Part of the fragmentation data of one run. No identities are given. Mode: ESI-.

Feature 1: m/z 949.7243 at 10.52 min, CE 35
ions <- data.frame(m_z = c(140.1084, 144.9413, 293.2099, 334.1781, 453.8610, 522.6544, 554.3776, 559.7318, 779.2460, 797.9686, 852.6691),
  int = c(58, 72, 92, 77, 84, 85, 100, 85, 88, 85, 83))

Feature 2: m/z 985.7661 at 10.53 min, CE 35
ions <- data.frame(m_z = c(119.8760, 171.0287, 191.7676, 217.7738, 301.7481, 573.5922, 804.4149, 897.3200, 939.6430),
  int = c(44, 58, 54, 57, 62, 58, 77, 66, 100))

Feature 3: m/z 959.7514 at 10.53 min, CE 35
ions <- data.frame(m_z = c(101.0389, 125.9907, 130.1496, 150.9712, 281.2472, 293.2105, 307.7425, 366.8746, 369.8348, 581.2287),
  int = c(12, 14, 13, 15, 100, 60, 16, 17, 19, 20))

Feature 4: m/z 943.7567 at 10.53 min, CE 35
ions <- data.frame(m_z = c(99.9739, 150.0981, 166.8365, 358.7440, 458.0310, 536.0048, 799.1706),
  int = c(38, 58, 58, 79, 76, 69, 100))

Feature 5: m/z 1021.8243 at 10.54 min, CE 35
ions <- data.frame(m_z = c(122.0434, 403.8707, 403.9300, 481.4695, 539.7891, 597.8183, 602.1802, 635.9475, 966.3510),
  int = c(75, 93, 98, 97, 100, 91, 96, 96, 99))

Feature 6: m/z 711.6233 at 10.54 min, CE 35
ions <- data.frame(m_z = c(130.9577, 163.9375, 216.9117, 316.8958, 335.9997, 342.0938, 389.7370, 453.0416, 480.5020, 592.6869),
  int = c(85, 95, 98, 85, 88, 81, 87, 94, 100, 98))

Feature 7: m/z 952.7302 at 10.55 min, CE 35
ions <- data.frame(m_z = c(107.8881, 124.8283, 144.0393, 171.0231, 317.9522, 321.9864, 339.2274, 494.0364, 644.1285, 673.3121, 754.0273, 773.7606, 847.2705),
  int = c(59, 59, 61, 74, 73, 90, 83, 91, 87, 100, 83, 91, 84))

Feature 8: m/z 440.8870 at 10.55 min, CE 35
ions <- data.frame(m_z = c(109.0993, 118.9654, 121.9333, 146.9604, 174.9553, 178.1883, 202.9563, 266.0479, 276.1909, 304.9130, 346.9867, 394.9912),
  int = c(3, 3, 3, 33, 100, 3, 3, 3, 3, 82, 3, 3))

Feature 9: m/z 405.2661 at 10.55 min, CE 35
ions <- data.frame(m_z = c(98.1106, 216.9212, 308.2202, 316.2549, 331.2662, 332.2686, 360.2642),
  int = c(6, 8, 8, 6, 9, 100, 9))

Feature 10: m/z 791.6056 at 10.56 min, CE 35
ions <- data.frame(m_z = c(141.8136, 155.9573, 159.9192, 162.1774, 334.7256, 398.2817, 416.2943, 492.7472, 506.2259, 627.5167, 655.5493, 699.5537, 745.5995, 760.2697),
  int = c(6, 6, 6, 7, 9, 8, 8, 8, 8, 35, 100, 11, 64, 10))

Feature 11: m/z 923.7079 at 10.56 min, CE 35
ions <- data.frame(m_z = c(98.1310, 113.0513, 128.0261, 173.8078, 209.0188, 245.2960, 328.9376, 743.6021, 744.6010, 745.6073, 751.7211, 877.7026),
  int = c(24, 30, 38, 44, 40, 50, 43, 54, 50, 100, 52, 93))

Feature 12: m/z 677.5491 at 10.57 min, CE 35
ions <- data.frame(m_z = c(89.9006, 90.0784, 261.2867, 471.7103, 677.5496),
  int = c(14, 16, 17, 15, 100))

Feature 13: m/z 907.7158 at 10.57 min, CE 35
ions <- data.frame(m_z = c(120.8439, 123.8488, 135.0984, 141.0783, 153.0698, 170.1942, 183.9664, 235.0760, 434.8314, 463.0489, 617.4663, 664.1386, 874.2946, 901.5901),
  int = c(43, 44, 65, 54, 58, 58, 56, 64, 80, 88, 77, 92, 88, 100))

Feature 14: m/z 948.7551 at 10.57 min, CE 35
ions <- data.frame(m_z = c(128.0471, 128.9961, 139.1767, 140.9602, 144.8945, 173.8325, 209.9225, 249.1315, 411.3309, 428.3712, 440.8020, 545.8806, 785.1911, 939.1755),
  int = c(56, 61, 76, 69, 60, 64, 73, 96, 94, 80, 87, 91, 95, 100))

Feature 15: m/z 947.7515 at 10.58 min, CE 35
ions <- data.frame(m_z = c(233.9607, 241.9517, 472.0798, 568.3461, 634.1417, 769.6398, 866.6938, 921.1837),
  int = c(83, 65, 77, 82, 80, 100, 78, 92))

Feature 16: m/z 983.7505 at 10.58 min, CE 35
ions <- data.frame(m_z = c(108.0751, 129.1305, 152.9897, 203.1953, 221.9158, 248.9437, 255.9346, 287.7137, 361.0488, 393.2331, 560.0497, 869.3577, 937.6752),
  int = c(42, 50, 48, 58, 63, 65, 64, 73, 66, 66, 82, 72, 100))

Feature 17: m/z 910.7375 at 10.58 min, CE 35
ions <- data.frame(m_z = c(101.1046, 106.0522, 131.0448, 133.0108, 286.3188, 419.7257, 456.4692, 617.4041, 781.9763),
  int = c(45, 51, 67, 61, 80, 87, 100, 91, 92))

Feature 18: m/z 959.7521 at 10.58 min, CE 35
ions <- data.frame(m_z = c(102.0622, 172.0571, 193.9076, 281.2476, 396.8464, 537.7545, 565.0271, 641.1804, 662.8997, 819.3182, 868.2432),
  int = c(33, 62, 65, 100, 57, 60, 67, 68, 66, 71, 68))

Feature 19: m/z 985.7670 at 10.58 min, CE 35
ions <- data.frame(m_z = c(98.0454, 133.9892, 152.0836, 175.8473, 181.9482, 211.0952, 351.0691, 518.0594, 642.0175, 865.5412, 925.7728),
  int = c(48, 44, 46, 63, 54, 60, 69, 77, 83, 84, 100))

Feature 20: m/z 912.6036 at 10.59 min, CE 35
ions <- data.frame(m_z = c(115.0583, 116.9668, 124.8406, 134.1267, 165.8170, 250.1890, 251.0249, 324.7292, 776.5472, 850.5658, 866.5962),
  int = c(2, 2, 2, 2, 3, 4, 3, 4, 25, 4, 100))

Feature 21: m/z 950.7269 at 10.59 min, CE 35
ions <- data.frame(m_z = c(110.8604, 128.0571, 150.1713, 200.1273, 249.8783, 299.9682, 378.3612, 431.4786, 434.2242),
  int = c(58, 68, 73, 100, 74, 80, 90, 83, 87))

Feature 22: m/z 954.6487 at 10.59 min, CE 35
ions <- data.frame(m_z = c(223.8257, 438.4881, 472.5038, 490.9686, 537.9448, 641.7559, 777.5444, 802.5697, 819.5798, 828.0040, 861.4971, 891.6326, 909.6459, 909.8004),
  int = c(7, 7, 8, 7, 6, 7, 57, 8, 27, 7, 7, 8, 100, 7))

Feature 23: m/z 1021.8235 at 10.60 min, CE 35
ions <- data.frame(m_z = c(141.9190, 152.9965, 188.1749, 250.7642, 261.9843),
  int = c(70, 78, 100, 81, 74))

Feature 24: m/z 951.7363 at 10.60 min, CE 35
ions <- data.frame(m_z = c(105.9344, 108.8714, 121.0164, 128.9701, 148.9241, 153.1085, 159.1374, 199.2305, 266.9512, 323.6840, 365.1854, 819.5693, 925.3656),
  int = c(45, 47, 66, 57, 66, 70, 69, 76, 79, 77, 100, 88, 86))

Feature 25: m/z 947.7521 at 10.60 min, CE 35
ions <- data.frame(m_z = c(167.0044, 173.8694, 186.0132, 275.7401, 712.1359, 817.0292),
  int = c(63, 70, 63, 76, 100, 78))

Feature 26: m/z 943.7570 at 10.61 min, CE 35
ions <- data.frame(m_z = c(96.0395, 99.0996, 100.9933, 108.1059, 108.9887, 140.8716, 171.1409, 395.7450, 399.8181, 567.0092, 653.1132, 758.0463, 760.9193),
  int = c(50, 40, 41, 48, 47, 71, 73, 80, 82, 86, 93, 87, 100))

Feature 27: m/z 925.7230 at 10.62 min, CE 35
ions <- data.frame(m_z = c(110.1246, 114.0401, 120.1267, 121.9274, 280.0488, 355.4142, 372.0535, 573.7256, 747.5440, 819.5790),
  int = c(25, 27, 31, 32, 49, 44, 49, 42, 85, 100))

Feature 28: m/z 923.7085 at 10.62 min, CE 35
ions <- data.frame(m_z = c(160.0006, 293.2226, 313.0929, 346.2874, 351.0576, 536.5846, 562.8521, 685.9927, 699.2953, 743.6048, 744.6013, 745.6071, 764.6323, 877.7089),
  int = c(32, 34, 31, 32, 29, 36, 30, 32, 34, 80, 36, 100, 33, 65))

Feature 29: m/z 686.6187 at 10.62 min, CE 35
ions <- data.frame(m_z = c(123.0770, 269.2270, 391.4456, 480.2945, 508.3239, 640.4186),
  int = c(20, 25, 28, 52, 100, 70))

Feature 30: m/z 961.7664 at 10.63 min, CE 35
ions <- data.frame(m_z = c(98.0192, 152.8592, 281.2468, 284.1432, 663.7896, 829.4300, 933.1205),
  int = c(36, 53, 100, 73, 66, 67, 74))

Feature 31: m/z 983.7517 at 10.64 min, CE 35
ions <- data.frame(m_z = c(118.0780, 134.1797, 240.0770, 251.2338, 256.2502, 326.1623, 558.6874, 631.8008, 718.3907, 937.6815),
  int = c(60, 62, 87, 95, 85, 81, 89, 96, 87, 100))

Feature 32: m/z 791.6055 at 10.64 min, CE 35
ions <- data.frame(m_z = c(97.0016, 118.8687, 120.8853, 127.0363, 129.8727, 165.8402, 193.2389, 627.5179, 629.5719, 655.5496, 729.5752, 745.4005, 745.5992, 748.7715),
  int = c(3, 3, 3, 3, 4, 4, 5, 31, 7, 100, 6, 10, 46, 7))

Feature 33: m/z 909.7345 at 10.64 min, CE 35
ions <- data.frame(m_z = c(96.0392, 126.8997, 127.0383, 139.9971, 151.8943, 289.2121, 339.3879, 604.7161, 687.7318),
  int = c(37, 47, 55, 55, 58, 79, 79, 100, 84))

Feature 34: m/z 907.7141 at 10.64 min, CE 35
ions <- data.frame(m_z = c(97.1334, 116.8775, 190.1901, 277.2661, 437.3061, 440.3310, 861.6281, 895.7917),
  int = c(22, 33, 41, 47, 50, 50, 100, 50))

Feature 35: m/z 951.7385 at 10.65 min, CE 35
ions <- data.frame(m_z = c(140.9706, 188.7978, 239.0739, 242.2370, 314.3107, 465.7274, 616.2504, 840.3867),
  int = c(58, 77, 84, 68, 90, 100, 98, 89))

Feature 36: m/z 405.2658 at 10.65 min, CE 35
ions <- data.frame(m_z = c(209.8231, 276.2941, 331.2666, 332.2684, 360.2612),
  int = c(7, 6, 6, 100, 6))

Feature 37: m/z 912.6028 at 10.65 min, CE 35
ions <- data.frame(m_z = c(104.0327, 120.8839, 139.9996, 160.9096, 213.7851, 245.0163, 263.3300, 504.6137, 729.8870, 745.5078, 759.5228, 776.5476, 850.5665, 866.5970),
  int = c(2, 2, 4, 3, 4, 4, 4, 4, 4, 10, 8, 29, 5, 100))

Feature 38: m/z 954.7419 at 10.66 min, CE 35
ions <- data.frame(m_z = c(100.9631, 303.7971, 368.3598, 499.5827, 677.1194, 689.4981, 776.5466, 801.5637, 908.6429, 908.7488),
  int = c(2, 2, 2, 2, 2, 3, 32, 5, 100, 2))

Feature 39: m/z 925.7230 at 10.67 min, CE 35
ions <- data.frame(m_z = c(113.9128, 114.1322, 116.0118, 136.0014, 158.0604, 309.1137, 366.9395, 457.3854, 590.8636, 634.6623, 720.7651, 747.5462, 819.5816, 915.7518),
  int = c(31, 26, 27, 34, 35, 42, 40, 46, 43, 52, 47, 78, 100, 52))

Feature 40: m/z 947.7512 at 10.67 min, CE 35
ions <- data.frame(m_z = c(110.0372, 113.8731, 116.9583, 156.9335, 166.1546, 166.1936, 169.9104, 233.2650, 755.7571, 769.6368),
  int = c(28, 36, 34, 36, 35, 41, 42, 40, 55, 100))

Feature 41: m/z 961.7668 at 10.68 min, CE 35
ions <- data.frame(m_z = c(102.1059, 113.1346, 130.0194, 146.9729, 268.7160, 281.2468, 282.2275, 348.2718, 418.7352, 474.7942, 722.3035),
  int = c(16, 22, 23, 24, 33, 100, 31, 31, 34, 32, 34))

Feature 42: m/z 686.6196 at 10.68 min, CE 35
ions <- data.frame(m_z = c(227.0354, 296.7917, 373.1097, 418.0929, 462.2848, 470.9849, 480.2937, 485.4077, 500.9387, 506.3221, 508.3236, 538.6993, 587.1405, 640.4200),
  int = c(22, 22, 25, 21, 32, 25, 36, 23, 22, 22, 81, 23, 28, 100))

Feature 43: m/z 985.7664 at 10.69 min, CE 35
ions <- data.frame(m_z = c(103.1052, 104.9820, 116.0207, 119.0106, 127.1141, 239.9869, 402.8918, 749.0176),
  int = c(64, 54, 65, 65, 68, 98, 95, 100))

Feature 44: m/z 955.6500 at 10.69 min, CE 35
ions <- data.frame(m_z = c(102.0853, 122.0101, 147.8985, 174.8412, 203.8803, 439.5143, 450.8558, 467.8791, 717.5519, 777.5420, 819.5807, 891.6244, 909.6461),
  int = c(3, 3, 3, 4, 4, 4, 4, 4, 6, 36, 22, 5, 100))

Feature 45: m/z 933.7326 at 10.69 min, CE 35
ions <- data.frame(m_z = c(96.8878, 102.0936, 109.9124, 116.8563, 167.0687, 199.9911, 353.3965, 488.9173, 674.4036),
  int = c(54, 54, 62, 69, 76, 88, 91, 96, 100))

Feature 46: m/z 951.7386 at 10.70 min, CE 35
ions <- data.frame(m_z = c(103.9752, 130.8259, 133.8375, 179.1982, 193.9243, 194.0990, 237.0463, 253.1639, 261.1026, 290.2407, 647.2924, 893.7283),
  int = c(39, 56, 60, 70, 70, 83, 70, 72, 76, 84, 80, 100))

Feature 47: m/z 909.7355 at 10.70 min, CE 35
ions <- data.frame(m_z = c(107.1071, 172.9854, 269.9353, 884.6389),
  int = c(49, 61, 78, 100))

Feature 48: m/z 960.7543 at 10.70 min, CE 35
ions <- data.frame(m_z = c(114.8599, 125.1405, 199.1622, 227.9480, 256.8606, 313.2685, 327.1737, 399.3851, 751.4122, 883.5092),
  int = c(55, 63, 81, 100, 89, 75, 82, 96, 92, 98))

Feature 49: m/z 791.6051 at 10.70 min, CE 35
ions <- data.frame(m_z = c(149.0359, 161.0687, 171.2191, 172.1361, 223.1358, 258.2478, 259.2013, 276.9711, 468.4977, 627.5184, 655.5495, 699.5561, 745.4012, 745.5996),
  int = c(4, 4, 4, 4, 5, 4, 4, 4, 5, 29, 100, 9, 11, 82))

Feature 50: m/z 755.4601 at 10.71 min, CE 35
ions <- data.frame(m_z = c(166.8954, 193.0094, 198.8804, 237.2030, 295.1851, 577.3569, 619.4039, 709.4550, 723.3683),
  int = c(10, 12, 15, 13, 16, 94, 39, 100, 14))

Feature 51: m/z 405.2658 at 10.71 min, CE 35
ions <- data.frame(m_z = c(92.0984, 104.8709, 139.0954, 275.9890, 314.2559, 331.2650, 332.2686, 360.2620),
  int = c(7, 6, 7, 7, 9, 9, 100, 7))

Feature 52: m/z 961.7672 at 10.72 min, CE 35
ions <- data.frame(m_z = c(98.0178, 136.0189, 173.7869, 239.7864, 266.1177, 311.7243, 527.0046, 575.4852, 583.9390, 794.5603, 812.8296),
  int = c(25, 34, 40, 46, 48, 45, 56, 45, 53, 100, 48))

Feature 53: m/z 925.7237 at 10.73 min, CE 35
ions <- data.frame(m_z = c(121.9703, 177.7846, 199.7625, 368.9900, 403.8693, 432.5250, 439.1673, 606.5464, 691.5814, 774.9285, 820.5809),
  int = c(38, 46, 44, 53, 48, 54, 54, 52, 53, 55, 100))

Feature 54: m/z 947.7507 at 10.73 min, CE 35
ions <- data.frame(m_z = c(99.9123, 173.1535, 269.2491, 294.8167, 309.2516, 331.7505, 408.3694, 517.5671, 518.8674, 769.6345, 871.9663, 901.7381),
  int = c(36, 50, 59, 53, 60, 66, 74, 71, 81, 100, 67, 64))

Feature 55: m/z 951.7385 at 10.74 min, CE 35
ions <- data.frame(m_z = c(96.8851, 114.8602, 124.0720, 124.8318, 152.8536, 196.8599, 228.9628, 241.7456, 513.7313, 690.4255, 740.0098, 760.3951),
  int = c(44, 67, 78, 81, 76, 80, 78, 81, 89, 95, 91, 100))

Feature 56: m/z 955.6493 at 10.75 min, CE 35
ions <- data.frame(m_z = c(242.9370, 268.2984, 360.9409, 369.7957, 470.7286, 532.5162, 583.7806, 687.4882, 777.5446, 802.5709, 819.5825, 861.7966, 891.6248, 909.6462),
  int = c(4, 4, 4, 5, 4, 4, 4, 5, 39, 6, 18, 4, 6, 100))

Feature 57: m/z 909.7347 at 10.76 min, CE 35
ions <- data.frame(m_z = c(117.0552, 119.1257, 194.9039, 219.0977, 389.3365, 478.8640, 515.5234, 595.7476, 901.5506),
  int = c(48, 45, 67, 79, 91, 75, 73, 100, 80))

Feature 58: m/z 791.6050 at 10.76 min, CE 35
ions <- data.frame(m_z = c(159.0854, 167.1260, 180.8271, 246.1891, 252.0440, 305.8665, 401.9177, 506.2421, 627.5176, 655.5499, 699.5542, 745.4030, 745.5994, 771.0541),
  int = c(5, 6, 6, 5, 7, 7, 7, 7, 36, 100, 11, 10, 65, 7))

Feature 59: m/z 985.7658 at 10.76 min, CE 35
ions <- data.frame(m_z = c(115.0988, 145.0949, 222.1666, 310.2042, 336.2486, 939.6313),
  int = c(34, 40, 48, 56, 54, 100))

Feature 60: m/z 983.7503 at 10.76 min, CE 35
ions <- data.frame(m_z = c(103.1295, 115.9126, 134.0618, 162.8864, 182.1028, 191.9029, 215.1135, 259.2839, 347.7151, 645.1281, 731.6281, 747.6671, 784.3730, 911.0407),
  int = c(44, 42, 57, 64, 63, 70, 76, 82, 84, 91, 80, 80, 95, 100))

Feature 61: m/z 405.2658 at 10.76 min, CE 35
ions <- data.frame(m_z = c(84.0267, 96.0908, 209.2161, 314.2588, 332.2688),
  int = c(6, 6, 7, 12, 100))

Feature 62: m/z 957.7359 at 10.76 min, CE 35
ions <- data.frame(m_z = c(97.0857, 114.1101, 129.9078, 185.8308, 225.9075, 252.8680, 268.2859, 316.6927, 779.5449, 821.5840, 911.6459),
  int = c(6, 7, 8, 11, 10, 11, 11, 13, 27, 22, 100))

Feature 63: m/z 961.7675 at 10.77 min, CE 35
ions <- data.frame(m_z = c(113.8858, 142.9322, 241.8103, 281.2469, 295.2262, 447.9847, 530.9109, 607.1780, 958.7172),
  int = c(28, 38, 40, 100, 83, 56, 50, 45, 57))

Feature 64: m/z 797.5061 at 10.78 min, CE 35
ions <- data.frame(m_z = c(90.9959, 103.1088, 109.0601, 184.8038, 237.0704, 241.1132, 246.8019, 258.1929, 310.8357, 379.8326, 487.4338, 619.4048, 751.5007),
  int = c(5, 5, 6, 8, 11, 9, 8, 11, 9, 9, 10, 100, 57))

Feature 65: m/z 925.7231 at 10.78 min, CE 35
ions <- data.frame(m_z = c(107.0055, 120.9531, 192.8768, 213.1822, 306.2643, 314.9959, 315.9321, 457.2143, 514.6525, 698.1471, 705.4995, 747.5429, 819.5805),
  int = c(17, 23, 30, 29, 34, 30, 33, 42, 36, 37, 55, 61, 100))

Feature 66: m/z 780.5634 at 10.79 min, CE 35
ions <- data.frame(m_z = c(92.8811, 93.8694, 130.9098, 132.9205, 209.7544, 290.8160, 311.9867, 355.7804, 364.1405, 432.7657, 532.7930, 565.6002),
  int = c(43, 54, 73, 73, 90, 97, 92, 91, 92, 100, 98, 94))

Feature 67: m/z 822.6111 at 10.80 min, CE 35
ions <- data.frame(m_z = c(102.8902, 131.9566, 145.9101, 148.1322, 160.9558, 163.0591, 189.0617, 252.0188, 360.9466, 573.2303),
  int = c(56, 68, 70, 72, 68, 85, 83, 89, 99, 100))

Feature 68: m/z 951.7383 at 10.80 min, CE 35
ions <- data.frame(m_z = c(124.1362, 233.2135, 235.7870, 248.9391, 249.8196, 263.3185, 279.7765, 362.1884, 410.3119, 662.2255, 805.7511),
  int = c(52, 70, 79, 79, 86, 70, 85, 81, 100, 84, 90))

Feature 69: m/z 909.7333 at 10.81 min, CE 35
ions <- data.frame(m_z = c(252.7697, 367.1016, 420.9213, 421.8921, 424.2927, 481.6516, 613.1037, 647.4434, 668.5135, 713.5245),
  int = c(100, 80, 89, 90, 82, 97, 88, 90, 96, 98))

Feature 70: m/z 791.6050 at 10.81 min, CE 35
ions <- data.frame(m_z = c(91.8893, 105.9471, 213.0346, 242.8831, 250.2458, 461.5039, 627.5195, 631.2728, 655.5500, 745.3964, 745.5989),
  int = c(4, 5, 8, 7, 8, 8, 38, 9, 100, 16, 93))

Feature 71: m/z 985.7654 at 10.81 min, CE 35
ions <- data.frame(m_z = c(163.9836, 185.8100, 235.9431, 241.1251, 243.8935, 335.9676, 403.6598, 795.4692, 797.5206, 887.4114, 892.5045),
  int = c(71, 65, 68, 72, 82, 81, 70, 88, 91, 100, 85))

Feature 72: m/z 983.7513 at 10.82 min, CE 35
ions <- data.frame(m_z = c(135.8841, 150.8780, 171.0156, 181.8899, 230.7346, 251.7268, 279.7519, 937.6741),
  int = c(27, 29, 32, 37, 32, 39, 38, 100))

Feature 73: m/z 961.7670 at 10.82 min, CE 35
ions <- data.frame(m_z = c(101.8499, 106.8850, 112.9543, 126.1189, 150.9862, 155.0080, 229.8792, 261.0992, 281.2468, 283.2627, 314.3797, 533.1331, 652.8184, 714.7758),
  int = c(26, 25, 27, 26, 32, 34, 42, 43, 57, 100, 42, 42, 41, 46))

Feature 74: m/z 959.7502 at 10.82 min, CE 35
ions <- data.frame(m_z = c(96.9536, 106.0118, 124.1448, 146.0844, 151.8830, 224.9043, 323.1060, 567.3982),
  int = c(41, 48, 52, 64, 65, 68, 82, 100))

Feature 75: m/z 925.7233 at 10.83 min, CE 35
ions <- data.frame(m_z = c(115.8644, 128.8851, 133.8892, 173.0450, 244.9163, 282.8780, 455.5227, 625.5309, 747.5391, 819.5817, 838.7239),
  int = c(16, 13, 15, 16, 17, 22, 20, 21, 60, 100, 24))

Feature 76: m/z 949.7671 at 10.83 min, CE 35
ions <- data.frame(m_z = c(112.1130, 152.8109, 178.8921, 200.2373, 437.3876, 492.0724, 492.4521, 508.6677, 678.6508, 689.2004, 800.6051),
  int = c(53, 80, 81, 76, 90, 74, 78, 75, 100, 96, 78))

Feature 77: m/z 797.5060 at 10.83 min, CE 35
ions <- data.frame(m_z = c(105.9960, 107.0031, 186.8975, 203.0584, 210.8471, 271.9038, 433.2702, 502.3595, 535.3867, 619.4041, 751.5012),
  int = c(4, 5, 6, 7, 6, 7, 8, 8, 7, 100, 56))

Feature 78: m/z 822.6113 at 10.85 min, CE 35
ions <- data.frame(m_z = c(102.9374, 112.9446, 125.9912, 140.1572, 247.1629, 289.1327, 361.1337),
  int = c(72, 78, 73, 82, 100, 100, 95))

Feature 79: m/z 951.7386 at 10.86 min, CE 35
ions <- data.frame(m_z = c(111.1237, 134.9579, 211.8034, 211.8708, 280.1744, 344.8658, 631.3238, 856.0663),
  int = c(74, 65, 72, 77, 85, 85, 93, 100))

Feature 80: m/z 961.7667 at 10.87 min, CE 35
ions <- data.frame(m_z = c(108.0726, 110.1175, 199.1691, 202.0969, 279.1685, 281.2462, 297.7033, 373.2625, 411.7536, 526.0214, 819.8376, 958.4000),
  int = c(36, 40, 68, 62, 67, 80, 78, 62, 60, 76, 79, 100))

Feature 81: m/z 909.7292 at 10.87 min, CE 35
ions <- data.frame(m_z = c(199.7794, 214.2014, 216.0872, 262.1151, 332.7955, 341.3874, 408.1409, 416.7448, 460.4996, 492.1122, 574.1520, 763.4890, 806.4844, 875.3770),
  int = c(69, 67, 66, 75, 74, 80, 93, 77, 74, 89, 77, 100, 87, 74))

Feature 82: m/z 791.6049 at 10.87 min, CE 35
ions <- data.frame(m_z = c(97.9003, 105.0370, 144.9629, 160.0183, 165.0891, 192.7836, 224.2773, 329.0052, 412.1431, 434.9716, 628.5222, 656.5530, 730.7903, 746.6021),
  int = c(9, 10, 12, 11, 12, 13, 13, 14, 15, 16, 33, 100, 18, 81))

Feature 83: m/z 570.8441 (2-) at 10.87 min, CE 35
ions <- data.frame(m_z = c(173.4005, 173.4100, 174.9551, 223.8705, 304.9125, 309.2582, 320.7030, 392.2353, 402.4363, 434.8700, 524.3318, 677.2133, 781.1635, 880.8662),
  int = c(50, 100, 47, 9, 71, 9, 9, 17, 9, 62, 22, 11, 10, 11))

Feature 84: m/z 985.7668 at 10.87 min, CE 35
ions <- data.frame(m_z = c(117.9885, 125.0994, 129.0381, 165.9717, 206.7710, 208.2654, 368.6544, 377.1987, 426.7430, 455.5584, 495.3010, 754.5812, 805.1598, 936.9903),
  int = c(66, 69, 73, 70, 81, 77, 100, 93, 85, 83, 94, 97, 96, 94))

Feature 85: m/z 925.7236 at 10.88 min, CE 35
ions <- data.frame(m_z = c(106.9570, 107.0972, 163.0280, 253.0813, 297.1425, 440.2182, 544.9303, 637.8716, 692.4530, 705.4962, 725.7178, 747.5404, 819.5797, 841.1544),
  int = c(18, 20, 22, 35, 37, 32, 33, 35, 30, 61, 31, 91, 100, 35))

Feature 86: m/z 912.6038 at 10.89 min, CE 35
ions <- data.frame(m_z = c(101.9041, 104.1346, 189.1229, 204.9048, 222.1860, 231.9178, 243.1313, 272.0848, 564.2319, 748.0318, 759.5201, 776.5489, 850.5659, 866.5974),
  int = c(3, 3, 3, 3, 3, 4, 4, 4, 4, 4, 7, 16, 4, 100))

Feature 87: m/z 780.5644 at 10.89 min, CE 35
ions <- data.frame(m_z = c(87.9445, 100.9923, 110.1254, 119.0316, 134.0437, 134.1372, 143.8501, 180.0732, 254.0539, 366.3297),
  int = c(40, 63, 59, 54, 76, 86, 67, 73, 100, 94))

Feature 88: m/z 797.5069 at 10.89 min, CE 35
ions <- data.frame(m_z = c(86.0118, 93.1122, 109.0136, 182.0181, 186.9344, 215.0739, 240.0041, 278.1527, 434.3537, 453.5284, 480.6686, 619.4047, 751.5021),
  int = c(6, 6, 8, 11, 10, 11, 12, 10, 13, 11, 12, 100, 64))

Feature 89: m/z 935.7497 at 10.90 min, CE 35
ions <- data.frame(m_z = c(99.0715, 99.9876, 101.1284, 162.1794, 164.9784, 446.3458, 682.7165, 759.5237, 891.6201),
  int = c(3, 3, 3, 4, 4, 4, 5, 9, 100))

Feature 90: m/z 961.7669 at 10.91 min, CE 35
ions <- data.frame(m_z = c(96.9143, 178.8045, 205.8259, 232.7655, 283.2628, 373.9519, 426.8659, 501.2005, 958.3770),
  int = c(29, 51, 52, 67, 100, 64, 64, 61, 78))

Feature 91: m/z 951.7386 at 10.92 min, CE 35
ions <- data.frame(m_z = c(110.9411, 124.1637, 134.8889, 188.1962, 218.1445, 309.9604, 446.4422, 668.0787),
  int = c(62, 73, 64, 100, 81, 83, 85, 96))

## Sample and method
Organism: Homo sapiens
MS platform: Obitrap ID-X Tribrid
Study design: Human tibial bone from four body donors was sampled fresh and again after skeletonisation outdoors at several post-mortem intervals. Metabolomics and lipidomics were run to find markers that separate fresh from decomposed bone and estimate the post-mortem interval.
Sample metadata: time: 872 days post-mortem; method: HILIC, negative ESI, metabolomics; decomposition stage: Skeletonised; material: tibial bone; clinical group: deceased body donor
Data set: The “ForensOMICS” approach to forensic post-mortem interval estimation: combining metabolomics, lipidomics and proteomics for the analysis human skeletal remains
